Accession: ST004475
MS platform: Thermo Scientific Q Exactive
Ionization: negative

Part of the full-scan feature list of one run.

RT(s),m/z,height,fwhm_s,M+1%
576,156.998,6.5e4,6,-
576,98.956,1.5e5,22,-
576,532.841,4.8e4,14,-
577,211.001,5.3e4,12,-
577,140.963,1.6e5,6,-
578,96.930,4.9e4,8,-
578,604.070,3.4e4,8,-
579,96.991,4.9e4,8,-
579,176.861,5.0e4,12,-
579,630.818,3.6e4,16,-
580,289.512,8.9e4,6,32
580,194.928,5.5e4,8,-
580,96.956,5.2e4,10,-
580,196.885,4.1e4,7,-
580,300.001,3.3e4,5,-
580,140.963,1.6e5,6,-
580,175.025,7.8e4,8,-
580,134.865,5.6e4,10,-
580,601.008,3.9e4,4,-
580,403.998,3.1e4,5,-
581,113.025,1.6e5,9,-
581,356.999,3.6e4,8,-
581,262.032,3.4e4,10,-
582,323.028,4.0e4,5,-
582,265.042,5.9e4,8,-
583,259.022,2.1e5,8,15
583,352.890,3.3e4,26,-
584,312.172,3.6e4,52,-
585,83.049,3.3e4,6,-
585,603.965,3.5e5,9,10
585,263.475,1.2e5,11,17
585,254.959,1.1e5,15,-
585,293.486,8.0e4,10,-
585,587.979,5.4e4,9,-
586,78.936,2.4e5,5,-
586,141.070,1.3e5,3,-
586,312.464,7.2e4,8,-
586,505.624,4.6e4,8,-
586,301.475,4.1e4,7,-
586,252.992,4.1e4,8,-
586,701.942,5.6e4,8,-
587,252.491,2.9e5,10,-
587,527.970,1.9e5,10,14
587,625.947,1.1e5,11,-
587,194.859,5.3e4,15,-
587,723.924,4.3e4,10,-
587,423.161,3.3e4,24,-
588,506.355,3.8e4,10,-
588,80.917,3.1e4,33,-
588,141.071,1.5e5,4,-
588,165.041,4.0e4,7,-
589,105.955,3.9e4,7,-
589,372.927,3.4e4,6,-
590,78.981,1.6e5,12,-
590,370.979,1.3e5,8,-
590,402.011,9.9e4,10,-
590,156.998,7.9e4,22,-
591,164.021,5.9e4,31,-
591,135.051,3.0e4,46,-
592,138.971,5.0e4,47,-
594,78.936,1.9e5,7,-
594,434.864,5.5e4,26,-
595,254.913,2.2e5,56,-
595,140.963,1.8e5,5,-
595,336.887,7.7e4,28,-
595,83.001,4.4e4,22,-
595,217.016,3.3e4,34,-
601,105.955,4.4e4,13,-
601,83.049,3.7e4,10,-
601,97.000,8.5e4,4,-
603,140.963,1.9e5,11,-
603,156.999,7.6e4,22,-
604,294.993,7.0e4,30,-
604,475.989,6.7e4,19,-
604,141.070,1.8e5,4,-
604,497.971,3.7e4,27,-
606,78.937,1.3e5,19,-
606,136.863,3.2e4,10,-
607,122.985,1.5e5,27,-
607,667.064,1.3e5,10,21
607,378.013,1.2e5,24,-
607,442.017,9.4e4,12,-
607,425.146,4.0e4,18,-
607,167.973,3.5e4,16,-
608,305.069,2.2e5,10,21
608,333.029,8.3e4,7,-
608,334.026,4.7e4,7,-
608,399.994,4.7e4,27,-
608,387.118,3.3e4,10,-
609,324.083,5.5e4,29,-
609,136.863,3.6e4,4,-
610,259.022,4.2e4,11,-
611,96.960,2.9e5,4,-
611,96.939,2.2e5,3,-
612,96.939,3.0e5,2,-
612,140.963,1.9e5,5,-
612,402.995,1.8e5,11,-
612,83.001,4.2e4,15,-
612,96.960,3.5e5,6,-
612,140.964,1.6e5,5,-
612,241.961,4.2e4,10,-
613,97.000,2.9e5,6,-
613,136.863,3.6e4,5,-
614,362.039,5.4e4,30,-
614,105.955,4.1e4,12,-
614,78.981,1.0e5,7,-
614,240.977,4.9e4,13,-
614,168.113,3.4e4,22,-
615,141.071,1.9e5,5,-
615,83.049,4.2e4,30,-
616,99.009,4.7e4,203,-
616,213.086,3.1e4,31,-
617,167.973,3.1e4,11,-
618,96.960,3.1e5,12,-
618,140.963,1.9e5,5,-
618,95.976,3.1e4,60,-
619,179.038,2.1e5,68,-
619,136.863,3.6e4,9,-
621,194.906,2.4e5,57,-
622,83.001,3.5e4,4,-
623,156.998,6.7e4,4,-
624,140.963,1.8e5,3,-
624,83.001,4.3e4,10,-
624,195.906,3.8e4,19,-
626,97.000,2.0e5,4,-
627,652.171,5.7e4,8,-
627,83.049,4.3e4,6,-
627,105.955,4.1e4,4,-
630,140.963,1.9e5,6,-
630,96.939,1.8e5,6,-
630,78.936,6.2e4,9,-
630,83.001,4.3e4,9,-
631,156.999,7.6e4,8,-
632,535.084,5.7e4,10,42
633,334.528,3.1e4,12,-
634,179.056,4.2e4,45,-
635,333.029,3.1e5,9,21
635,612.148,2.8e5,11,11
635,334.026,1.4e5,11,-
635,633.127,7.6e4,11,-
635,105.955,4.2e4,7,-
635,840.045,3.0e4,8,-
636,709.122,3.6e4,13,-
636,613.139,8.7e4,11,29
636,764.050,3.1e4,9,-
637,306.067,5.8e4,11,-
637,306.040,3.9e4,16,-
637,744.073,3.1e4,9,-
638,79.957,5.6e4,21,-
638,136.863,4.3e4,17,-
638,161.082,3.6e4,182,-
639,156.999,7.5e4,12,-
640,132.868,1.4e5,178,-
640,134.866,5.9e4,52,-
640,402.011,3.6e4,15,-
641,96.939,1.2e5,4,-
641,134.865,8.5e4,175,-
641,105.955,4.4e4,4,-
641,105.017,1.2e5,178,-
642,481.977,7.0e4,14,-
642,423.030,8.4e4,19,-
642,217.108,3.1e4,152,-
644,78.937,4.0e4,7,-
644,83.001,3.8e4,7,-
646,97.001,1.2e5,16,-
647,156.998,8.1e4,4,-
648,141.070,1.9e5,7,-
649,141.071,1.7e5,8,-
649,105.955,3.6e4,22,-
651,156.999,7.7e4,4,-
651,140.963,1.9e5,4,-
654,83.050,3.0e4,4,-
656,156.999,7.9e4,18,-
658,140.964,1.9e5,8,-
660,442.017,4.8e4,25,-
661,273.134,3.4e4,249,-
663,521.983,5.7e4,30,-
665,535.084,2.1e5,10,12
665,105.955,3.6e4,6,-
665,97.000,9.0e4,11,-
666,535.586,8.0e4,9,-
670,115.004,4.3e4,20,-
672,179.038,2.2e5,40,-
672,105.955,3.5e4,15,-
672,141.071,1.8e5,30,-
674,104.021,6.0e4,175,-
675,156.999,7.8e4,23,-
676,146.102,2.4e5,34,-
678,227.101,1.4e5,36,-
678,241.086,3.0e4,27,-
678,146.095,3.1e4,27,-
679,265.057,6.5e4,30,-
680,96.939,7.4e4,16,-
681,140.963,1.6e5,19,-
681,145.042,4.1e4,25,-
682,145.043,4.1e4,11,-
683,98.974,5.3e4,11,-
686,97.000,7.7e4,11,-
686,115.004,4.1e4,34,-
686,145.154,3.9e4,18,-
690,105.955,3.9e4,20,-
692,83.001,3.8e4,25,-
693,98.974,4.9e4,5,-
696,98.974,3.8e4,4,-
696,181.947,3.7e4,202,-
698,136.863,3.3e4,4,-
701,140.963,1.7e5,4,-
701,83.001,4.4e4,30,-
701,98.974,4.1e4,7,-
702,105.955,3.8e4,3,-
706,156.999,8.7e4,16,-
706,97.000,6.4e4,11,-
706,105.955,3.5e4,6,-
707,141.071,1.7e5,11,-
707,98.974,4.0e4,4,-
707,136.863,3.0e4,11,-
708,83.050,3.5e4,2,-
710,115.004,3.4e4,4,-
711,156.999,7.5e4,11,-
711,105.955,3.7e4,6,-
712,141.071,1.5e5,13,-
712,96.939,6.4e4,3,-
712,98.974,3.6e4,6,-
713,115.004,3.7e4,10,-
715,140.963,1.7e5,9,-
720,121.072,3.3e4,35,-
722,83.001,4.1e4,15,-
726,146.966,3.2e5,121,-
728,140.963,1.6e5,8,-
730,141.071,1.6e5,4,-
733,156.999,7.6e4,15,-
734,98.974,4.1e4,11,-
740,83.001,4.7e4,24,-
741,277.129,6.2e4,179,-
742,156.999,7.8e4,14,-
743,97.001,4.2e4,12,-
743,136.863,4.0e4,32,-
743,242.176,5.9e4,336,-
743,231.087,5.1e4,222,-
744,83.049,4.5e4,9,-
745,215.092,7.9e4,351,-
745,140.963,1.9e5,19,-
745,96.939,6.4e4,24,-
746,180.924,4.9e4,106,-
748,141.070,2.0e5,28,-
748,259.119,9.1e4,191,-
748,97.000,6.5e4,11,-
748,201.077,5.9e4,358,-
748,83.049,4.7e4,12,-
748,291.145,3.5e4,170,-
748,136.863,3.2e4,4,-
749,156.999,7.3e4,9,-
749,115.004,5.1e4,20,-
749,105.955,4.0e4,6,-
750,217.108,3.2e4,3,-
750,289.129,3.1e4,209,-
751,233.103,4.6e4,205,-
751,116.973,3.0e4,32,-
752,136.863,3.7e4,7,-
752,417.322,3.5e4,20,-
752,97.000,5.9e4,4,-
752,177.077,4.5e4,185,-
752,217.108,3.0e4,5,-
753,140.963,2.0e5,2,-
755,141.071,1.6e5,4,-
755,158.989,4.5e4,201,-
755,299.006,3.7e4,35,-
755,105.955,3.3e4,5,-
756,97.000,6.3e4,4,-
757,217.108,3.0e4,9,-
757,155.874,4.4e4,176,-
758,156.999,7.2e4,3,-
758,99.047,4.0e4,21,-
758,83.001,4.4e4,14,-
758,120.987,3.0e4,14,-
760,143.916,1.4e5,47,-
761,140.963,2.1e5,7,-
761,224.803,4.1e4,44,-
762,223.020,1.7e5,143,-
762,282.958,1.0e5,95,-
762,136.863,4.1e4,6,-
762,220.996,3.5e4,29,-
763,145.051,1.5e5,359,8
763,260.976,1.1e5,293,-
763,83.001,3.5e4,8,-
763,364.961,3.3e4,48,-
763,156.999,8.4e4,4,-
763,105.955,4.1e4,4,-
763,189.077,3.6e4,101,-
764,141.071,2.0e5,7,-
764,97.000,6.0e4,11,-
765,204.971,5.4e4,88,-
766,234.976,7.1e4,82,-
766,246.981,5.8e4,70,-
766,140.963,1.9e5,7,-
766,136.863,3.3e4,7,-
767,141.071,1.6e5,11,-
767,205.072,5.8e4,45,-
767,96.939,5.7e4,4,-
767,203.092,3.7e4,193,-
768,132.982,3.6e4,27,-
768,165.019,1.2e5,52,-
769,161.046,1.2e5,42,-
769,143.991,6.2e4,88,-
770,173.045,9.6e4,363,-
770,131.035,9.5e4,56,-
771,177.040,6.0e4,19,-
773,103.004,3.5e5,14,3
773,115.004,7.6e4,30,-
773,203.056,4.7e4,15,-
775,189.040,4.5e4,12,-
776,98.972,4.0e4,12,-
776,97.000,7.9e4,7,-
776,175.025,5.2e4,9,-
777,205.035,3.3e4,11,-
778,171.911,3.2e4,13,-
778,184.098,7.7e4,69,-
778,129.077,3.8e4,6,-
780,140.963,1.5e5,4,-
780,505.988,7.4e4,19,-
780,196.976,4.4e4,9,-
781,111.009,1.6e5,23,-
781,99.926,1.8e5,51,-
781,192.023,1.2e5,19,22
781,156.999,9.2e4,18,-
781,236.953,6.0e4,12,-
782,141.071,1.4e5,9,-
782,97.000,1.1e5,17,-
782,114.934,5.6e4,11,-
783,158.939,2.9e5,11,-
783,134.895,2.3e5,12,-
783,117.929,1.2e5,12,-
783,136.892,6.4e4,12,-
783,159.939,6.1e4,11,-
783,192.911,3.9e4,14,-
783,160.935,1.4e5,11,-
783,196.895,1.2e5,11,-
783,195.906,1.2e5,12,14
783,118.927,3.8e4,9,-
783,174.934,3.1e4,9,-
784,156.999,1.0e5,4,-
784,115.921,6.3e4,12,-
784,294.993,5.2e4,19,-
784,254.913,3.1e4,22,-
785,194.946,2.5e5,27,-
785,176.936,1.2e5,24,-
785,98.974,6.6e4,32,-
785,159.965,8.8e4,22,-
786,336.887,5.0e4,33,-
786,78.936,3.4e4,32,-
786,140.963,1.5e5,7,-
786,96.939,1.1e5,7,-
787,105.955,3.1e4,16,-
789,174.947,2.5e5,37,-
790,96.939,9.1e4,10,-
790,314.905,5.2e4,28,-
791,78.981,3.3e4,14,-
791,140.963,1.5e5,9,-
791,269.212,6.8e4,4,-
791,299.202,5.1e4,6,-
791,118.051,4.5e4,6,-
791,144.067,4.0e4,12,-
798,83.049,3.5e4,21,-
800,97.000,9.5e4,15,-
800,155.063,3.4e4,14,-
801,154.940,3.5e4,61,-
803,96.939,7.3e4,6,-
803,105.955,3.1e4,6,-
805,97.000,7.1e4,14,-
806,140.963,1.5e5,6,-
808,97.000,6.2e4,8,-
808,141.071,1.5e5,14,-
808,83.049,3.7e4,32,-
808,155.064,3.5e4,10,-
815,140.964,1.5e5,8,-
819,141.071,1.5e5,7,-
822,140.963,1.5e5,6,-
822,83.001,3.6e4,13,-
825,141.070,1.5e5,6,-
827,154.940,3.6e4,16,-
830,120.038,8.2e4,3,-
831,105.955,3.3e4,7,-
834,98.974,3.4e4,8,-
835,96.939,5.1e4,9,-
837,98.974,3.3e4,4,-
840,140.963,1.5e5,10,-
843,115.004,3.3e4,11,-
844,97.000,5.2e4,30,-
844,155.063,3.5e4,17,-
847,98.974,3.0e4,6,-
850,140.963,9.7e4,5,-
854,141.071,1.5e5,24,-
855,105.955,3.3e4,29,-
857,96.939,4.0e4,10,-
857,154.941,3.2e4,9,-
857,83.001,3.0e4,10,-
860,83.049,3.8e4,44,-
860,141.071,1.5e5,11,-
867,98.974,3.3e4,16,-
869,156.999,1.2e5,137,-
